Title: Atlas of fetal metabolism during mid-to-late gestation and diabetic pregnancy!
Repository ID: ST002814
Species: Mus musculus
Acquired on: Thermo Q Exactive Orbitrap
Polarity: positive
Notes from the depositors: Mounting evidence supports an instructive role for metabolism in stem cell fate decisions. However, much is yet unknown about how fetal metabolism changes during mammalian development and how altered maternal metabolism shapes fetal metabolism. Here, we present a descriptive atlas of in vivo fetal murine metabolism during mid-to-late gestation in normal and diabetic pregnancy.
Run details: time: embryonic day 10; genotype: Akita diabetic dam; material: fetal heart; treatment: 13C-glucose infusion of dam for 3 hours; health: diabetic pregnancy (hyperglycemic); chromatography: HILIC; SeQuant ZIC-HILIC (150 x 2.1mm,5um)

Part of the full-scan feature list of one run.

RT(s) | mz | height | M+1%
494 | 250.0920 | 2.7e4 | -
494 | 143.0811 | 2.1e4 | -
494 | 335.0626 | 2.0e4 | -
494 | 178.0705 | 1.9e4 | -
494 | 148.0035 | 1.9e4 | -
494 | 158.1646 | 1.6e4 | -
498 | 234.0762 | 3.9e5 | -
498 | 298.1001 | 1.3e5 | -
498 | 156.0991 | 9.9e4 | -
498 | 156.0566 | 8.3e4 | -
498 | 156.0261 | 6.8e4 | -
498 | 306.0574 | 5.4e4 | -
498 | 378.0676 | 5.2e4 | -
498 | 134.0809 | 4.9e4 | -
498 | 288.0362 | 4.4e4 | -
498 | 302.0624 | 3.8e4 | -
498 | 212.1784 | 3.7e4 | -
498 | 161.0916 | 3.7e4 | -
498 | 459.1833 | 3.5e4 | -
498 | 381.0780 | 3.1e4 | -
498 | 308.0633 | 3.0e4 | -
498 | 476.1597 | 3.0e4 | -
498 | 406.1260 | 2.9e4 | -
498 | 193.0941 | 2.5e4 | -
498 | 511.0943 | 2.0e4 | -
498 | 174.0867 | 1.7e4 | -
498 | 145.0968 | 1.2e4 | -
501 | 489.1128 | 1.8e5 | 16
501 | 195.0024 | 1.5e5 | -
501 | 365.1041 | 1.4e5 | 16
501 | 306.0742 | 1.2e5 | -
501 | 176.0306 | 1.1e5 | -
501 | 260.0868 | 1.0e5 | -
501 | 316.1322 | 9.4e4 | -
501 | 311.1154 | 7.2e4 | -
501 | 190.0466 | 5.9e4 | -
501 | 282.1174 | 5.2e4 | -
501 | 560.0771 | 5.2e4 | -
501 | 313.1223 | 5.2e4 | -
501 | 164.0549 | 5.0e4 | -
501 | 123.0401 | 4.6e4 | -
501 | 262.0374 | 3.9e4 | -
501 | 654.3293 | 3.7e4 | -
501 | 198.0125 | 3.7e4 | -
501 | 288.0638 | 3.7e4 | -
501 | 356.0857 | 2.9e4 | -
501 | 255.0079 | 2.9e4 | -
501 | 279.1279 | 2.9e4 | -
501 | 212.1208 | 2.5e4 | -
501 | 212.0716 | 2.4e4 | -
501 | 318.1389 | 2.2e4 | -
501 | 292.1016 | 1.9e4 | -
501 | 328.0550 | 1.9e4 | -
501 | 401.2462 | 1.7e4 | -
501 | 145.0492 | 1.7e4 | -
501 | 139.0499 | 1.6e4 | -
501 | 298.2730 | 1.5e4 | -
501 | 112.0505 | 1.3e4 | -
504 | 205.0814 | 3.7e5 | 10
504 | 310.1120 | 1.6e5 | -
504 | 431.0711 | 1.0e5 | -
504 | 156.0708 | 8.1e4 | -
504 | 312.1187 | 7.3e4 | -
504 | 156.0401 | 3.3e4 | -
504 | 241.0305 | 3.2e4 | -
504 | 314.1256 | 2.3e4 | -
504 | 212.0650 | 2.3e4 | -
504 | 156.0651 | 2.1e4 | -
504 | 487.2052 | 2.1e4 | -
504 | 304.2470 | 1.7e4 | -
504 | 183.1012 | 1.1e4 | -
507 | 231.0968 | 3.6e5 | 17
507 | 156.1278 | 6.7e4 | -
507 | 383.1580 | 5.7e4 | -
507 | 212.0525 | 4.9e4 | -
507 | 182.0444 | 4.3e4 | -
507 | 257.1483 | 4.2e4 | -
507 | 339.0686 | 2.7e4 | -
507 | 212.0082 | 2.6e4 | -
507 | 442.1835 | 2.4e4 | -
507 | 652.0506 | 2.3e4 | -
507 | 246.1328 | 2.3e4 | -
507 | 417.0895 | 2.2e4 | -
507 | 342.2008 | 2.0e4 | -
507 | 657.2002 | 1.8e4 | -
507 | 280.1617 | 1.7e4 | -
507 | 243.1364 | 1.6e4 | -
507 | 210.0604 | 1.5e4 | -
507 | 257.1681 | 1.4e4 | -
507 | 305.1445 | 1.4e4 | -
507 | 338.3405 | 1.2e4 | -
507 | 317.1532 | 1.1e4 | -
511 | 423.0773 | 3.1e5 | -
511 | 423.1293 | 2.7e5 | -
511 | 234.0242 | 2.6e5 | -
511 | 191.0657 | 1.8e5 | -
511 | 325.0418 | 1.2e5 | 22
511 | 395.1077 | 9.7e4 | -
511 | 445.0592 | 9.0e4 | -
511 | 216.0138 | 8.9e4 | -
511 | 139.0175 | 8.8e4 | -
511 | 819.1217 | 8.5e4 | -
511 | 164.0665 | 6.2e4 | -
511 | 290.0193 | 5.9e4 | -
511 | 240.1414 | 5.1e4 | -
511 | 213.0396 | 4.4e4 | -
511 | 176.0660 | 4.2e4 | -
511 | 616.1144 | 4.1e4 | -
511 | 343.1222 | 4.0e4 | -
511 | 367.1111 | 3.7e4 | -
511 | 256.0935 | 3.5e4 | -
511 | 630.1296 | 3.2e4 | -
511 | 342.0684 | 2.8e4 | -
511 | 180.0440 | 2.6e4 | -
511 | 199.1687 | 2.3e4 | -
511 | 633.0788 | 2.0e4 | -
511 | 325.1117 | 1.9e4 | -
511 | 347.0235 | 1.8e4 | -
511 | 228.2315 | 1.7e4 | -
511 | 165.1130 | 1.7e4 | -
511 | 215.1020 | 1.5e4 | -
511 | 151.0862 | 1.0e4 | -
514 | 192.0319 | 3.4e5 | 11
514 | 212.0903 | 2.6e5 | -
514 | 625.1133 | 2.2e5 | 34
514 | 610.0931 | 1.7e5 | -
514 | 614.1069 | 1.3e5 | 31
514 | 188.1752 | 1.2e5 | 13
514 | 611.0968 | 1.1e5 | -
514 | 212.0609 | 1.1e5 | -
514 | 630.0689 | 9.5e4 | 25
514 | 380.1219 | 8.6e4 | -
514 | 195.0421 | 7.5e4 | -
514 | 612.0998 | 7.2e4 | -
514 | 260.0522 | 6.1e4 | -
514 | 613.1032 | 5.7e4 | -
514 | 615.1520 | 5.6e4 | -
514 | 628.1228 | 5.5e4 | 53
514 | 212.0547 | 5.0e4 | -
514 | 631.1331 | 5.0e4 | -
514 | 198.0393 | 4.8e4 | -
514 | 182.0655 | 4.6e4 | -
514 | 212.1373 | 4.4e4 | -
514 | 234.1076 | 4.2e4 | -
514 | 272.0866 | 4.2e4 | -
514 | 382.1989 | 3.9e4 | -
514 | 212.0323 | 3.8e4 | -
514 | 318.1285 | 2.8e4 | -
514 | 422.0341 | 2.4e4 | -
514 | 146.0266 | 2.3e4 | -
514 | 191.0413 | 1.9e4 | -
514 | 255.0636 | 1.8e4 | -
514 | 174.0392 | 1.6e4 | -
514 | 194.1018 | 1.5e4 | -
514 | 227.2111 | 1.4e4 | -
514 | 173.1360 | 1.1e4 | -
517 | 235.0916 | 3.3e5 | 10
517 | 171.0047 | 6.4e4 | -
517 | 152.0549 | 3.8e4 | -
517 | 263.0071 | 3.5e4 | -
517 | 185.0552 | 3.4e4 | -
517 | 188.0314 | 3.4e4 | -
517 | 561.1953 | 3.1e4 | 52
517 | 324.1276 | 3.0e4 | -
517 | 174.0148 | 3.0e4 | -
517 | 280.0337 | 2.9e4 | -
517 | 567.2158 | 2.2e4 | -
517 | 173.1644 | 1.6e4 | -
517 | 244.1896 | 1.5e4 | -
517 | 183.1488 | 1.2e4 | -
517 | 185.1167 | 1.2e4 | -
521 | 353.0607 | 2.9e5 | -
521 | 212.1267 | 1.0e5 | -
521 | 428.0350 | 1.0e5 | -
521 | 156.0969 | 8.5e4 | -
521 | 749.1052 | 7.5e4 | -
521 | 375.0427 | 6.6e4 | -
521 | 156.0709 | 6.5e4 | -
521 | 161.1279 | 6.4e4 | -
521 | 185.9897 | 5.9e4 | -
521 | 382.1329 | 5.4e4 | -
521 | 327.0072 | 4.8e4 | -
521 | 309.1644 | 3.0e4 | -
521 | 186.1596 | 2.7e4 | -
521 | 175.0821 | 2.3e4 | -
521 | 275.1702 | 2.3e4 | -
521 | 144.1015 | 2.2e4 | -
521 | 174.1597 | 1.9e4 | -
521 | 171.1374 | 1.6e4 | -
524 | 353.1127 | 3.3e5 | -
524 | 424.0628 | 3.2e5 | -
524 | 305.0262 | 2.2e5 | -
524 | 217.1539 | 2.1e5 | 11
524 | 232.1396 | 5.0e4 | -
524 | 422.1226 | 4.6e4 | -
524 | 142.0067 | 4.4e4 | -
524 | 256.2624 | 4.3e4 | -
524 | 141.9806 | 3.9e4 | -
524 | 204.1337 | 3.4e4 | -
524 | 142.0436 | 3.0e4 | -
